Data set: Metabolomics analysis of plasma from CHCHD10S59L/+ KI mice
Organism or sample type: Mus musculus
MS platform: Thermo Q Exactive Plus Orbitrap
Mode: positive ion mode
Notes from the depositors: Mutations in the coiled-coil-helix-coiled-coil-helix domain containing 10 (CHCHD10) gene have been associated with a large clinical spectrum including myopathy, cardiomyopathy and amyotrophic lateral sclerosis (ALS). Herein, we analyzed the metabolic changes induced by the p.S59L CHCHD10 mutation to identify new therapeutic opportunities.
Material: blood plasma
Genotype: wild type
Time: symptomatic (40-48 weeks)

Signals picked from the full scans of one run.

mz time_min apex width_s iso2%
338.245 1.64 3.9e5 6 -
344.228 1.64 2.6e5 7 -
330.248 1.65 1.6e6 8 -
125.016 1.65 4.4e5 8 -
563.202 1.65 3.7e5 5 -
271.170 1.65 3.0e5 6 -
358.243 1.65 2.0e6 6 -
305.223 1.65 8.6e5 8 -
93.071 1.65 7.9e5 13 -
240.160 1.65 7.6e5 4 -
283.203 1.65 7.3e5 8 -
139.112 1.65 5.1e5 6 -
466.366 1.65 3.7e5 5 -
492.345 1.65 3.7e5 9 -
253.192 1.65 2.6e5 10 -
454.365 1.65 1.3e6 4 -
295.203 1.65 1.1e6 8 -
410.268 1.65 6.5e5 8 -
374.303 1.65 6.2e5 6 -
349.250 1.65 4.0e5 10 -
486.297 1.65 3.3e5 5 -
370.271 1.65 3.3e5 6 -
267.181 1.65 3.0e5 7 -
278.176 1.65 3.0e5 8 -
271.202 1.65 2.6e5 6 -
386.303 1.66 1.8e6 5 -
479.369 1.66 1.7e6 6 -
152.107 1.66 1.7e6 7 -
402.298 1.66 8.4e5 5 -
373.235 1.66 4.5e5 8 -
269.187 1.66 3.7e5 5 -
127.112 1.66 3.3e5 6 -
241.192 1.66 2.9e5 2 -
307.203 1.66 2.6e5 7 -
397.161 1.66 1.1e6 5 32
321.218 1.66 9.9e5 11 -
333.149 1.66 7.0e5 5 -
258.134 1.66 3.6e5 4 -
239.103 1.66 2.7e5 5 -
520.376 1.66 2.6e5 8 -
375.179 1.67 2.0e6 7 -
464.350 1.67 1.7e6 8 -
359.255 1.67 1.5e6 7 -
343.224 1.67 8.7e5 11 -
340.213 1.67 8.0e5 6 -
156.139 1.67 7.6e5 6 -
227.212 1.67 7.2e5 9 -
311.198 1.67 6.7e5 6 -
289.181 1.67 6.7e5 7 -
468.381 1.67 5.7e5 8 -
237.160 1.67 4.9e5 6 -
270.218 1.67 4.3e5 9 -
464.285 1.67 3.4e5 14 -
341.209 1.67 3.3e5 9 -
198.113 1.67 3.1e5 6 -
436.282 1.67 3.0e5 8 -
367.272 1.67 2.7e5 10 -
299.198 1.67 2.7e5 7 -
510.355 1.67 2.6e5 5 -
484.376 1.67 2.6e5 4 -
225.160 1.67 1.1e6 9 -
494.361 1.67 1.0e6 8 -
138.128 1.67 6.8e5 6 -
377.176 1.67 6.0e5 7 -
309.182 1.67 3.4e5 7 -
438.299 1.67 3.2e5 8 -
157.134 1.67 2.9e5 5 -
252.079 1.67 2.9e5 9 -
192.102 1.67 2.7e5 3 -
257.187 1.67 2.6e5 5 -
130.066 1.68 9.8e5 6 -
149.097 1.68 5.7e5 5 -
147.081 1.68 5.1e5 5 -
166.123 1.68 5.0e5 7 -
287.161 1.68 4.9e5 4 -
393.241 1.68 4.3e5 7 -
193.086 1.68 4.1e5 4 -
170.082 1.68 3.3e5 8 -
180.102 1.68 2.9e5 15 -
214.108 1.68 2.8e5 10 -
158.060 1.68 1.7e6 6 -
157.076 1.68 7.2e5 6 -
137.046 1.68 2.6e5 4 -
132.102 1.69 2.1e6 23 -
210.113 1.69 1.5e6 4 -
132.045 1.69 1.3e6 6 -
247.108 1.69 1.2e6 5 -
315.229 1.69 9.3e5 5 -
134.027 1.69 6.5e5 4 -
192.069 1.69 5.3e5 21 -
421.206 1.69 3.2e5 3 -
347.125 1.69 2.9e5 4 -
176.038 1.69 1.6e6 3 -
215.176 1.69 1.0e6 6 -
482.361 1.69 5.9e5 6 -
541.219 1.69 3.8e5 8 -
206.118 1.69 3.6e5 5 -
88.022 1.69 3.5e5 3 -
211.097 1.69 3.4e5 4 -
277.076 1.69 3.3e5 5 -
245.077 1.69 3.2e5 3 -
262.083 1.69 2.8e5 3 -
96.045 1.69 2.7e5 6 -
224.042 1.69 2.6e5 3 -
124.053 1.70 4.9e5 4 -
252.160 1.70 4.6e5 5 -
76.040 1.70 3.1e5 2 -
436.162 1.70 5.8e5 5 -
255.044 1.70 3.5e5 10 -
381.213 1.70 1.3e6 5 -
250.094 1.70 8.5e5 5 -
351.193 1.70 8.1e5 4 -
114.056 1.70 6.6e5 4 -
223.145 1.70 5.6e5 6 -
132.066 1.70 5.0e5 10 -
165.091 1.70 4.4e5 5 -
178.054 1.70 3.7e5 3 -
73.029 1.70 3.4e5 21 -
204.124 1.71 1.1e6 4 -
162.055 1.71 1.1e6 5 -
209.139 1.71 5.6e5 5 -
199.144 1.71 4.9e5 6 -
151.006 1.71 4.5e5 4 -
130.050 1.71 3.4e5 5 -
311.104 1.71 3.3e5 5 -
222.019 1.71 3.1e5 5 -
215.140 1.71 3.1e5 6 -
194.049 1.71 2.6e5 3 -
188.075 1.72 1.4e6 5 -
299.161 1.72 3.9e5 5 -
382.216 1.72 2.7e5 3 -
298.098 1.73 1.3e6 5 -
85.029 1.73 2.7e5 4 -
171.052 1.73 2.6e5 4 -
116.046 1.73 1.7e6 5 -
102.056 1.73 6.1e5 5 -
214.083 1.73 3.0e5 4 -
216.124 1.74 2.6e5 9 -
123.081 1.74 1.3e6 6 -
218.139 1.74 5.8e5 6 -
815.579 1.74 3.2e5 7 -
136.062 1.74 2.9e5 6 -
259.109 1.74 1.6e6 4 -
168.102 1.74 1.3e6 5 -
151.076 1.74 1.1e6 5 -
138.092 1.74 7.0e5 5 -
121.065 1.74 5.9e5 6 -
95.050 1.74 3.7e5 5 -
226.108 1.74 3.1e5 8 -
240.124 1.75 4.1e5 12 -
202.108 1.76 5.0e5 4 -
222.113 1.76 3.0e5 12 -
124.113 1.76 1.0e6 5 -
142.087 1.76 9.5e5 5 -
210.161 1.76 4.2e5 4 -
324.266 1.76 3.8e5 2 -
316.140 1.78 3.3e5 5 -
157.086 1.78 1.9e6 5 -
153.041 1.78 5.6e5 5 -
151.097 1.79 1.4e6 5 -
199.181 1.79 7.7e5 7 -
242.187 1.79 3.0e5 6 -
182.155 1.80 2.7e5 6 -
100.076 1.80 1.1e6 6 -
162.076 1.81 1.3e6 6 -
266.114 1.81 8.9e5 4 -
126.055 1.81 3.8e5 5 -
111.092 1.81 3.7e5 6 -
444.058 1.82 2.1e6 11 -
499.059 1.82 1.4e6 9 80
389.058 1.82 3.5e5 9 -
713.070 1.83 1.6e6 10 -
497.061 1.83 1.3e6 8 -
285.048 1.83 8.3e5 10 -
283.051 1.83 5.0e5 10 -
503.053 1.83 5.0e5 11 -
273.145 1.83 1.0e6 7 -
183.077 1.84 5.0e5 7 -
210.161 1.84 2.8e5 2 -
711.073 1.86 1.4e6 8 -
115.051 1.86 1.3e6 3 -
179.041 1.86 1.0e6 11 -
133.061 1.86 7.4e5 3 -
391.055 1.86 7.4e5 11 -
287.045 1.86 5.5e5 10 -
195.077 1.86 4.6e5 3 -
759.517 1.86 6.8e5 6 -
269.096 1.86 6.0e5 8 -
90.056 1.86 5.6e5 3 -
177.044 1.89 1.2e6 10 -
709.076 1.89 8.6e5 9 -
442.061 1.89 8.5e5 9 -
495.065 1.89 4.6e5 11 -
61.053 1.90 2.9e5 2 -
519.490 1.90 4.5e5 4 -
205.134 1.91 4.3e5 8 -
450.049 1.91 5.8e5 10 -
336.054 1.92 1.5e6 10 -
448.052 1.92 1.5e6 9 -
715.067 1.92 1.4e6 9 56
342.045 1.92 9.7e5 9 -
393.052 1.92 7.7e5 9 -
395.049 1.92 4.3e5 8 -
181.038 1.92 3.4e5 11 -
719.061 1.92 3.2e5 9 -
552.061 1.92 2.9e5 8 -
344.043 1.92 2.6e5 8 -
89.060 1.92 3.9e5 5 -
464.284 1.92 1.1e6 2 -
309.112 1.92 5.3e5 2 -
482.295 1.92 4.3e5 2 -
369.353 1.92 4.0e5 3 -
104.108 1.92 3.8e5 2 -
690.509 1.92 3.2e5 2 -
208.028 1.92 2.7e5 2 -
485.291 1.92 2.7e5 2 -
458.268 1.93 5.0e5 2 -
500.305 1.93 4.8e5 2 -
133.086 1.93 4.0e5 4 -
221.101 1.93 3.7e5 4 -
113.035 1.93 3.6e5 3 -
482.268 1.93 3.5e5 2 -
173.067 1.93 2.1e6 2 -
130.062 1.93 1.3e6 2 -
449.216 1.93 1.2e6 8 37
102.067 1.93 9.8e5 5 -
296.259 1.93 8.2e5 9 -
421.273 1.93 6.8e5 2 -
209.118 1.93 6.6e5 5 -
87.056 1.93 3.6e5 2 -
167.107 1.93 2.9e5 2 -
325.250 1.94 2.0e6 13 -
438.299 1.94 1.5e6 2 -
62.038 1.94 1.0e6 5 -
436.284 1.94 5.7e5 2 -
461.134 1.94 3.6e5 3 -
305.260 1.94 2.7e5 7 -
230.139 1.94 8.5e5 4 -
323.234 1.94 7.1e5 9 -
402.133 1.94 6.5e5 4 25
205.042 1.94 5.4e5 4 -
246.134 1.94 5.2e5 7 -
259.130 1.94 3.5e5 2 -
466.330 1.94 3.3e5 2 -
138.055 1.94 3.2e5 6 -
211.145 1.94 2.8e5 8 -
284.162 1.94 2.6e5 2 -
154.061 1.94 2.6e5 2 -
185.165 1.95 1.5e6 5 -
228.171 1.95 7.0e5 5 -
168.139 1.95 5.9e5 5 -
311.234 1.95 5.7e5 9 -
325.213 1.95 4.9e5 14 -
343.116 1.95 4.1e5 3 -
177.047 1.95 3.4e5 4 -
462.299 1.95 3.3e5 2 -
332.171 1.95 3.0e5 4 -
434.268 1.95 1.5e6 3 -
305.158 1.95 1.3e6 5 -
471.198 1.95 1.1e6 2 33
309.218 1.95 8.3e5 5 -
327.229 1.95 6.5e5 7 -
326.253 1.95 3.7e5 10 -
223.053 1.96 9.7e5 6 39
340.261 1.96 8.8e5 7 -
373.235 1.96 5.0e5 4 -
227.148 1.96 4.9e5 5 -
417.242 1.96 4.7e5 2 -
98.985 1.96 3.0e5 4 -
126.092 1.96 2.6e5 4 -
313.213 1.97 3.5e5 5 -
314.218 1.97 2.7e5 6 -
410.268 1.97 2.0e6 3 -
393.241 1.97 1.2e6 3 -
341.245 1.97 5.4e5 11 -
328.234 1.97 4.0e5 4 -
402.298 1.97 3.5e5 5 -
486.298 1.97 2.6e5 6 -
173.129 1.97 5.5e5 5 -
362.255 1.97 4.4e5 4 -
355.224 1.97 2.9e5 6 -
255.098 1.98 4.9e5 6 -
236.092 1.99 1.9e6 4 -
270.121 1.99 5.9e5 6 -
358.243 1.99 5.8e5 5 -
258.171 1.99 4.5e5 5 -
339.229 2.00 1.1e6 9 -
253.094 2.00 5.6e5 6 -
319.203 2.00 3.9e5 6 -
208.134 2.00 3.8e5 8 -
321.218 2.00 5.9e5 10 -
531.311 2.01 3.0e5 4 -
433.128 2.01 4.9e5 5 -
214.145 2.02 8.1e5 3 -
329.245 2.02 6.8e5 8 -
476.350 2.02 4.2e5 7 -
232.174 2.02 3.7e5 6 -
204.124 2.02 3.7e5 5 -
153.041 2.02 1.4e6 4 -
186.113 2.02 5.3e5 6 -
343.224 2.02 3.7e5 8 -
221.035 2.02 3.2e5 4 -
285.084 2.03 3.5e5 4 -
233.150 2.03 3.0e5 3 -
247.014 2.03 1.2e6 4 -
156.110 2.03 3.7e5 11 -
119.086 2.04 1.1e6 2 -
264.040 2.04 9.3e5 4 -
173.137 2.04 9.2e5 9 -
456.308 2.04 3.4e5 6 -
336.229 2.04 7.6e5 8 -
133.076 2.04 4.7e5 14 -
245.150 2.04 4.3e5 4 -
227.176 2.05 7.3e5 6 -
332.332 2.05 5.3e5 5 -
291.244 2.05 3.9e5 10 -
67.055 2.05 5.9e5 10 -
279.138 2.05 5.5e5 5 -
152.107 2.06 5.7e5 9 -
143.082 2.06 4.8e5 5 -
180.102 2.06 2.2e6 7 -
119.086 2.06 1.5e6 1 -
173.118 2.06 1.1e6 10 -
236.084 2.06 7.2e5 5 -
240.171 2.06 3.0e5 8 -
227.103 2.06 2.8e5 7 -
136.112 2.06 2.1e6 8 -
449.286 2.06 6.1e5 6 -
216.161 2.06 3.4e5 7 -
91.055 2.06 3.3e5 9 -
138.100 2.06 3.3e5 8 -
162.092 2.06 2.8e5 7 -
110.097 2.06 2.7e5 8 -
194.115 2.08 1.5e6 7 -
259.130 2.08 1.5e6 5 -
119.086 2.08 1.4e6 1 -
368.275 2.08 1.1e6 5 -
172.147 2.08 9.4e5 7 -
93.071 2.08 2.7e5 7 -
254.148 2.08 1.9e6 7 -
498.290 2.08 1.3e6 7 -
427.304 2.08 1.3e6 6 -
236.138 2.08 1.0e6 7 -
516.301 2.08 9.6e5 7 -
215.153 2.08 9.5e5 7 -
153.139 2.09 3.7e5 7 -
533.327 2.09 1.7e6 7 -
126.128 2.09 9.7e5 5 -
119.086 2.10 1.4e6 4 -
118.066 2.10 7.8e5 12 -
212.129 2.10 6.5e5 5 -
110.105 2.10 5.6e5 9 -
251.067 2.10 4.7e5 8 -
200.184 2.10 3.4e5 7 -
517.304 2.10 3.0e5 6 -
428.308 2.10 2.9e5 6 -
499.293 2.10 4.7e5 7 -
655.500 2.10 4.6e5 5 -
217.192 2.10 3.4e5 14 -
242.076 2.10 6.5e5 9 -
151.097 2.10 4.8e5 20 -
154.103 2.10 2.9e5 5 -
177.092 2.11 6.6e5 7 -
272.161 2.11 5.1e5 5 -
89.060 2.11 4.8e5 6 -
462.269 2.11 4.1e5 7 -
177.113 2.11 4.0e5 5 -
171.090 2.11 2.8e5 6 -
304.105 2.11 2.5e5 5 -
284.208 2.11 1.8e6 5 -
160.097 2.11 1.1e6 8 -
129.066 2.11 7.7e5 5 -
117.070 2.11 2.5e5 9 -
111.081 2.12 3.8e5 9 -
261.132 2.12 3.5e5 5 -
135.081 2.12 3.1e5 4 -
133.086 2.13 8.7e5 6 -
273.182 2.13 3.9e5 6 -
257.180 2.13 3.3e5 5 -
142.087 2.13 3.2e5 7 -
252.160 2.14 2.6e5 13 -
204.070 2.14 6.7e5 4 -
163.076 2.14 6.4e5 7 -
168.066 2.14 3.0e5 6 -
304.301 2.14 1.4e6 4 -
216.124 2.14 6.5e5 3 -
187.145 2.14 5.0e5 5 -
150.055 2.14 3.9e5 6 -
359.217 2.14 3.0e5 10 -
115.051 2.15 9.0e5 5 -
326.379 2.15 8.7e5 3 -
346.235 2.15 5.0e5 5 -
261.182 2.15 3.5e5 4 -
266.114 2.16 1.7e6 4 -
119.086 2.16 6.0e5 2 -
265.101 2.16 4.6e5 6 -
340.359 2.16 2.7e5 4 -
286.185 2.17 5.4e5 10 -
243.171 2.17 5.0e5 8 -
299.197 2.18 2.9e5 5 -
